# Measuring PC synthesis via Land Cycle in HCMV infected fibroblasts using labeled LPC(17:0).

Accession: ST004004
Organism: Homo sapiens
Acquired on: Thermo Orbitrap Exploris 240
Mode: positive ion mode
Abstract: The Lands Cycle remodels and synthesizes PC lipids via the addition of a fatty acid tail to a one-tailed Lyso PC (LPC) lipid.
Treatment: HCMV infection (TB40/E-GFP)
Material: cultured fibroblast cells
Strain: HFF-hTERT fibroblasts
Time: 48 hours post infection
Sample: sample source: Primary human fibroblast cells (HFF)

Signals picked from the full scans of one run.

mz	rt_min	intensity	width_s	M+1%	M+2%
651.6074	12.37	1.3e5	5	-	-
429.0887	12.37	1.1e5	15	-	-
735.5597	12.37	1.0e5	4	-	-
736.5632	12.37	9.8e4	3	-	-
588.5104	12.37	9.4e4	53	-	-
215.1794	12.37	9.3e4	3	-	-
287.2731	12.37	9.3e4	4	-	-
273.2576	12.37	9.2e4	3	-	-
1346.2471	12.37	8.6e4	5	-	-
454.3971	12.37	8.2e4	8	-	-
908.8594	12.38	6.0e5	9	52	22
1974.7867	12.38	3.9e5	4	167	-
1532.3568	12.38	3.7e5	5	122	59
724.6965	12.38	3.2e5	6	51	-
741.5770	12.38	3.2e5	6	64	-
1302.2076	12.38	3.2e5	4	108	56
1403.3275	12.38	2.8e5	4	-	-
1969.8336	12.38	1.9e5	4	173	-
949.7443	12.38	1.8e5	7	-	-
572.4367	12.38	1.7e5	47	-	-
682.6496	12.38	1.6e5	4	49	-
758.5672	12.38	1.3e5	7	-	-
498.3998	12.38	1.2e5	43	-	-
1063.8667	12.38	1.1e5	6	-	-
977.8359	12.38	9.8e4	13	-	-
731.5479	12.38	8.5e4	4	-	-
732.5520	12.38	8.3e4	9	-	-
914.8167	12.39	8.8e5	11	70	-
1404.3319	12.39	4.2e5	4	28	-
843.8166	12.39	2.5e5	5	74	-
1494.3420	12.39	2.0e5	4	108	57
927.9099	12.39	1.7e5	3	50	-
257.2265	12.39	1.4e5	4	-	-
626.2345	12.39	9.5e4	31	-	-
447.3467	12.39	8.4e4	28	-	-
843.7414	12.40	5.7e5	6	77	25
880.8326	12.40	2.2e5	5	-	-
1558.3740	12.40	1.5e5	4	71	56
706.6490	12.41	2.4e5	5	34	-
1307.2340	12.42	1.1e5	4	81	-
926.8167	12.43	1.1e6	11	73	-
944.8635	12.43	8.0e5	8	66	-
1010.9104	12.43	5.1e5	8	-	-
923.7460	12.43	2.8e5	7	71	28
991.9412	12.43	2.4e5	8	62	29
931.7723	12.43	2.2e5	8	64	-
919.7730	12.43	1.8e5	15	55	-
502.4102	12.43	1.7e5	133	-	-
1312.1892	12.43	1.6e5	4	121	-
968.8619	12.43	1.5e5	9	57	-
603.5344	12.43	1.3e5	6	-	-
790.7432	12.43	1.2e5	5	79	-
964.8324	12.43	1.1e5	5	72	-
1520.3552	12.43	8.8e4	3	87	-
828.7589	12.45	1.8e5	5	-	-
744.6655	12.46	3.2e5	6	51	-
808.7748	12.46	1.6e5	7	54	-
975.7589	12.46	1.2e5	6	82	-
749.6209	12.46	1.1e5	4	-	-
976.8323	12.47	1.1e5	14	-	-
953.9261	12.48	9.5e5	5	75	25
952.8325	12.48	5.3e5	8	63	30
921.8673	12.48	3.7e5	4	-	-
1011.9139	12.48	3.6e5	13	-	-
1036.9262	12.48	3.4e5	5	73	23
885.7314	12.48	3.3e5	4	53	18
982.8783	12.48	3.0e5	16	-	-
939.9101	12.48	2.6e5	4	60	-
764.7283	12.48	2.5e5	6	62	-
736.6969	12.48	1.7e5	6	73	-
892.8679	12.48	1.4e5	8	62	-
829.7630	12.48	1.2e5	4	-	-
911.8789	12.48	1.1e5	5	-	-
1546.3711	12.48	1.1e5	4	101	-
937.7441	12.48	1.1e5	5	64	-
440.3579	12.48	1.0e5	13	-	-
802.7438	12.48	8.5e4	3	-	-
699.6050	12.49	1.0e6	6	53	14
1022.9107	12.49	9.2e4	8	83	-
957.7868	12.51	1.0e5	7	85	-
1338.2059	12.52	1.4e5	4	101	70
1334.2527	12.52	1.1e5	4	57	-
1508.3577	12.52	8.4e4	6	126	82
656.6341	12.53	6.1e5	4	46	-
726.7129	12.53	2.1e5	4	60	-
698.6813	12.53	1.0e5	4	64	-
740.7281	12.54	1.1e6	4	61	13
940.8323	12.54	2.8e5	12	86	-
998.9106	12.55	4.1e5	18	79	-
1300.1894	12.55	3.2e5	4	105	46
1295.2346	12.55	1.6e5	4	83	43
1025.9297	12.55	1.6e5	13	-	-
1326.2050	12.55	1.0e5	6	87	49
677.5629	12.55	9.2e4	6	-	-
945.7880	12.55	8.3e4	10	-	-
979.9419	12.56	8.2e5	6	71	26
966.9284	12.56	1.4e5	6	-	-
1795.4870	12.56	1.2e5	4	136	-
1534.3731	12.56	1.2e5	3	112	-
1052.8647	12.56	9.4e4	9	-	-
963.7598	12.56	9.0e4	6	58	-
932.8640	12.57	8.1e5	6	77	-
911.7460	12.57	2.1e5	6	66	35
880.8676	12.58	1.2e5	4	67	-
1012.9262	12.59	8.6e5	10	60	-
857.8322	12.59	5.4e5	4	55	16
941.9265	12.59	4.3e5	4	63	32
909.8671	12.59	2.9e5	5	-	-
770.6809	12.59	2.5e5	4	52	-
834.7909	12.59	1.9e5	8	64	-
1024.9258	12.59	1.8e5	13	-	-
918.8828	12.59	1.6e5	8	71	-
862.7867	12.59	1.3e5	5	52	-
854.7756	12.59	1.3e5	3	54	-
796.7754	12.59	1.0e5	5	57	-
927.9110	12.59	9.5e4	4	-	-
1561.3932	12.59	9.4e4	4	-	-
1317.1143	12.59	9.1e4	10	-	-
894.8487	12.60	8.5e5	5	-	-
873.7314	12.60	2.4e5	4	60	-
724.6966	12.60	1.4e5	4	44	-
925.7443	12.60	1.3e5	4	69	-
579.5344	12.60	1.0e5	6	-	-
968.7694	12.60	9.3e4	8	68	-
209.2012	12.60	8.8e4	14	-	-
839.7466	12.60	8.2e4	7	73	-
687.6050	12.61	1.1e6	5	47	15
682.6497	12.61	9.2e5	4	46	14
766.7437	12.61	8.8e5	5	59	20
933.7880	12.61	2.3e5	12	77	-
703.5800	12.61	1.2e5	7	47	-
978.8476	12.61	1.2e5	18	95	-
1522.3712	12.61	1.1e5	3	91	-
565.5190	12.61	1.1e5	6	53	-
409.3827	12.62	8.5e4	6	-	-
1006.9613	12.63	9.0e4	4	-	-
720.6655	12.65	7.0e5	5	63	17
804.7594	12.65	6.5e5	5	67	23
725.6208	12.65	4.2e5	5	51	-
762.7117	12.65	8.8e4	4	47	-
921.7882	12.66	4.3e5	8	83	22
906.8832	12.66	2.1e5	8	71	22
1005.9579	12.66	1.5e5	9	-	-
827.7464	12.66	1.4e5	6	45	-
790.7438	12.66	1.4e5	4	45	-
954.9288	12.66	1.0e5	4	-	-
860.8061	12.66	8.2e4	9	-	-
883.8481	12.67	8.6e5	5	67	21
967.9423	12.67	5.7e5	5	87	35
888.8036	12.67	2.1e5	5	68	-
822.7909	12.68	2.5e5	7	60	16
899.7465	12.69	2.8e5	6	70	-
951.7602	12.69	1.1e5	5	71	-
920.8641	12.70	8.5e5	6	77	-
1038.9418	12.72	2.2e5	6	76	-
954.8482	12.74	3.8e5	11	84	-
708.6654	12.74	1.1e5	6	55	-
959.8040	12.74	9.3e4	9	55	-
792.7588	12.74	8.8e4	5	65	-
974.9107	12.77	1.2e6	5	70	-
946.8794	12.77	6.3e5	6	81	-
909.8649	12.77	6.1e5	8	47	18
993.9575	12.77	2.9e5	5	82	20
1328.2209	12.77	2.7e5	4	99	55
848.8067	12.77	2.4e5	9	58	-
925.7617	12.77	2.0e5	6	76	29
746.6812	12.77	1.9e5	6	50	-
1562.4043	12.77	1.0e5	4	108	55
853.7628	12.77	9.9e4	9	-	-
1871.5024	12.77	8.5e4	4	79	-
754.7437	12.78	1.2e6	4	53	18
670.6496	12.78	5.0e5	4	51	14
894.8837	12.78	2.1e5	5	59	-
810.7907	12.78	2.1e5	4	61	-
740.7280	12.78	2.0e5	4	60	-
932.9004	12.78	1.6e5	8	78	-
712.6969	12.78	1.5e5	3	53	-
830.7753	12.78	1.3e5	8	84	-
1323.2652	12.78	1.3e5	3	98	-
691.5793	12.78	1.0e5	4	44	-
915.8220	12.78	8.3e4	8	-	-
871.8481	12.80	3.0e5	5	64	25
815.7461	12.80	1.0e5	6	65	-
955.9424	12.81	1.8e5	6	77	-
1525.3914	12.81	8.8e4	3	-	-
936.8949	12.82	8.7e5	6	66	24
908.8639	12.82	5.0e5	5	-	-
887.7461	12.82	1.7e5	4	55	-
1354.2375	12.82	9.2e4	3	107	-
942.8483	12.84	3.6e5	12	62	-
1026.9416	12.84	2.2e5	11	64	-
738.7127	12.84	1.9e5	5	54	-
717.5948	12.84	1.5e5	4	44	-
1380.2520	12.84	9.3e4	4	116	53
1017.9523	12.84	8.1e4	8	-	-
935.8034	12.85	3.4e5	8	-	-
766.7439	12.85	2.4e5	5	52	-
947.8033	12.85	8.5e4	9	-	-
1014.9421	12.86	9.1e5	8	70	26
981.8666	12.86	1.5e5	15	-	-
836.8067	12.87	5.7e5	6	54	16
920.9002	12.87	4.8e5	6	64	18
841.7622	12.87	2.6e5	6	54	20
906.8847	12.87	1.1e5	7	65	-
897.8640	12.88	2.7e5	5	66	22
936.8073	12.88	2.7e5	8	-	-
981.9577	12.88	2.1e5	4	67	21
913.7625	12.88	8.6e4	8	74	-
897.7890	12.89	6.6e5	6	-	-
777.6521	12.89	9.1e4	4	38	-
934.8793	12.90	2.8e5	6	-	-
772.6970	12.90	1.6e5	6	67	-
856.7906	12.91	1.4e5	4	71	25
946.9162	12.93	2.6e5	9	63	-
968.8637	12.93	8.9e4	13	75	-
862.8222	12.95	2.8e5	9	69	-
867.7780	12.95	1.4e5	9	57	19
921.8618	12.95	9.7e4	9	-	-
1002.9421	12.96	8.3e5	8	72	26
1007.9733	12.96	8.4e4	9	74	-
918.8485	12.97	1.2e6	8	67	25
806.7750	12.97	2.7e5	6	71	25
722.6813	12.98	3.2e5	6	52	21
923.8039	12.98	3.2e5	8	76	31
727.6364	12.98	2.5e5	6	53	14
829.7619	13.01	2.3e5	4	61	19
551.5399	13.01	8.2e4	6	-	-
885.7882	13.02	9.4e5	5	65	22
908.9002	13.02	4.8e5	5	68	22
824.8066	13.02	4.6e5	5	56	13
922.8791	13.02	4.0e5	4	86	30
689.6209	13.02	1.4e5	4	43	-
937.8966	13.02	1.4e5	4	42	-
901.7625	13.02	1.1e5	4	58	-
961.8196	13.02	1.1e5	8	73	-
894.8847	13.02	9.6e4	5	75	-
950.9108	13.03	7.7e5	4	73	24
956.8639	13.03	4.5e5	11	77	-
1345.1456	13.03	1.1e5	23	99	92
944.8640	13.04	5.7e5	7	83	38
1028.9578	13.04	4.6e5	7	70	29
1040.9580	13.04	3.2e5	6	79	37
949.8197	13.04	1.5e5	8	57	-
934.9157	13.07	5.5e5	7	64	19
850.8220	13.07	5.2e5	6	61	19
794.7753	13.07	1.9e5	6	57	18
710.6815	13.07	1.8e5	5	59	-
855.7774	13.08	2.9e5	6	62	19
715.6365	13.08	2.1e5	6	60	-
911.8799	13.08	9.9e4	5	57	-
832.7907	13.10	5.9e5	4	68	20
748.6970	13.10	5.8e5	4	61	14
911.8038	13.10	5.0e5	6	66	21
976.9262	13.10	3.5e5	6	85	-
753.6522	13.10	3.3e5	4	59	18
948.8942	13.10	2.4e5	7	60	-
983.8827	13.10	2.2e5	11	-	-
920.9007	13.10	1.4e5	7	64	-
818.7755	13.11	1.1e5	4	49	-
1066.9734	13.11	8.9e4	10	68	-
1016.9577	13.16	9.4e5	6	69	30
960.9326	13.16	1.7e5	7	68	-
881.7937	13.16	8.3e4	7	-	-
932.8640	13.17	1.1e6	7	69	29
937.8195	13.17	2.9e5	7	73	24
876.8383	13.17	1.7e5	7	76	-
1054.9741	13.17	1.1e5	9	62	-
975.9137	13.17	1.0e5	8	-	-
970.8798	13.19	1.4e5	12	84	-
922.9159	13.20	6.2e5	5	71	22
838.8222	13.20	5.4e5	5	62	17
908.9004	13.20	1.5e5	4	51	25
880.8694	13.20	8.5e4	4	60	-
843.7778	13.21	3.4e5	4	57	19
894.8491	13.22	4.8e5	5	61	22
978.9424	13.22	4.3e5	5	66	27
779.6677	13.22	9.1e4	6	53	-
774.7126	13.23	1.8e5	6	63	20
858.8062	13.23	1.4e5	6	62	34
958.8794	13.24	5.8e5	9	70	-
1044.9805	13.24	1.2e5	9	26	-
963.8351	13.25	1.6e5	7	57	30
703.6365	13.25	1.2e5	5	65	-
782.7747	13.26	9.1e4	5	71	-
948.9317	13.28	5.1e5	6	57	17
920.8648	13.28	4.9e5	6	62	24
1004.9580	13.28	4.4e5	6	71	26
864.8379	13.28	4.1e5	6	63	19
1042.9736	13.28	4.1e5	8	73	-
869.7932	13.28	2.0e5	6	65	18
934.9166	13.28	1.1e5	6	-	-
925.8217	13.28	1.0e5	6	86	34
369.3516	13.29	3.8e5	6	-	-
808.7908	13.31	7.5e5	4	70	19
729.6522	13.31	6.4e5	5	55	12
724.6969	13.31	5.8e5	5	49	15
370.3550	13.31	1.6e5	5	-	-
794.7750	13.31	1.4e5	4	61	-
1373.1773	13.31	1.2e5	18	98	-
766.7439	13.31	9.5e4	4	59	-
946.8799	13.32	4.2e5	8	73	33
1031.9771	13.32	2.4e5	7	37	-
1069.9929	13.32	8.6e4	11	-	-
1030.9734	13.36	2.9e5	7	-	-
951.8357	13.36	1.2e5	6	-	-
974.9479	13.37	1.1e5	8	65	-
890.8531	13.38	1.2e5	8	71	-
1068.9896	13.38	1.1e5	11	-	-
936.9316	13.41	3.3e5	5	68	31
852.8377	13.41	3.1e5	5	53	21
857.7932	13.41	1.4e5	5	76	-
922.9160	13.41	8.7e4	4	79	-
913.8195	13.42	7.7e5	5	59	20
750.7124	13.42	3.8e5	6	57	19
950.9106	13.42	3.5e5	5	65	23
834.8062	13.42	3.2e5	6	61	25
755.6676	13.42	2.6e5	6	48	-
964.9251	13.42	1.6e5	6	81	32
929.7933	13.42	1.3e5	4	62	-
978.9422	13.43	6.9e5	5	76	21
1375.1892	13.43	1.1e5	18	98	55
1056.9894	13.44	4.2e5	6	75	29
972.8954	13.44	4.0e5	8	79	34
936.8868	13.44	1.6e5	8	-	-
978.8536	13.44	1.3e5	8	36	-
977.8515	13.44	9.9e4	8	-	-
879.8570	13.45	9.4e4	7	-	-
934.8799	13.47	4.5e5	7	80	-
1018.9739	13.47	3.0e5	7	95	34
962.9480	13.47	1.4e5	7	55	-
939.8355	13.47	1.1e5	6	81	35
878.8539	13.49	1.4e5	6	-	-
822.8063	13.51	1.4e5	5	54	-
960.8952	13.53	7.2e5	8	73	31
776.7282	13.53	5.5e5	5	58	22
738.7126	13.53	1.5e5	4	45	-
743.6679	13.53	1.1e5	6	60	-
1044.9893	13.54	4.7e5	7	78	29
860.8221	13.54	4.6e5	5	71	22
781.6834	13.54	3.0e5	5	64	21
965.8510	13.54	1.6e5	7	71	31
1030.9746	13.54	1.0e5	8	-	-
991.8664	13.60	1.5e5	6	59	31
922.8809	13.60	1.4e5	6	64	26
871.8087	13.60	9.0e4	4	-	-
950.9478	13.61	1.1e5	5	84	36
1006.9743	13.61	1.1e5	5	68	28
866.8538	13.61	1.1e5	6	84	-
986.9106	13.63	6.0e5	8	73	32
1071.0050	13.63	4.0e5	6	82	32
775.7900	13.63	8.6e4	4	66	-
948.8959	13.64	2.3e5	6	74	41
1032.9898	13.64	2.0e5	5	69	29
876.9108	13.64	1.4e5	4	76	-
976.9632	13.64	1.1e5	8	-	-
1401.2082	13.64	9.8e4	11	-	-
892.8691	13.67	1.0e5	6	63	-
1006.9510	13.68	1.1e5	5	79	29
922.8565	13.69	2.1e5	4	55	21
810.8063	13.71	8.6e4	4	52	-
974.9109	13.72	4.9e5	6	76	29
979.8665	13.72	1.4e5	6	-	-
1059.0049	13.73	3.8e5	5	83	35
980.8657	13.73	1.8e5	11	-	-
757.6834	13.74	1.1e6	5	61	17
369.3516	13.74	7.3e5	6	33	-
822.8063	13.74	2.6e5	5	65	19
794.7750	13.74	2.0e5	5	58	-
1012.9263	13.74	1.0e5	7	61	-
1002.9787	13.74	9.9e4	4	63	-
948.8716	13.75	1.8e5	4	70	31
1032.9671	13.75	1.2e5	4	81	-
773.6572	13.75	1.1e5	4	67	-
1166.3249	13.77	8.1e4	4	160	-
1000.9266	13.80	2.8e5	6	75	32
1085.0209	13.80	2.2e5	6	86	42
936.8958	13.80	2.1e5	6	63	24
862.8374	13.81	2.7e5	6	66	23
1020.9903	13.81	2.0e5	4	72	38
783.6992	13.81	2.0e5	6	61	19
778.7438	13.84	2.8e5	6	64	-
962.9109	13.86	3.8e5	7	66	26
1047.0051	13.86	2.5e5	6	76	29
967.8665	13.86	1.0e5	6	76	39
988.9262	13.90	5.0e5	7	82	27
1073.0206	13.91	3.9e5	7	73	29
993.8820	13.91	1.2e5	6	67	26
850.8375	13.95	2.3e5	6	71	21
771.6992	13.95	1.9e5	5	61	17
766.7440	13.96	1.9e5	6	68	16
1014.9420	14.00	2.4e5	6	67	33
1099.0364	14.00	2.0e5	6	94	37
950.9115	14.00	1.0e5	6	83	-
1035.0054	14.00	9.1e4	5	76	-
1061.0209	14.03	1.7e5	6	78	38
904.9421	14.03	1.5e5	4	80	27
820.8481	14.03	8.1e4	5	61	-
976.9266	14.04	1.7e5	7	71	29
803.8211	14.04	8.9e4	5	42	-
1002.9419	14.10	2.0e5	7	71	31
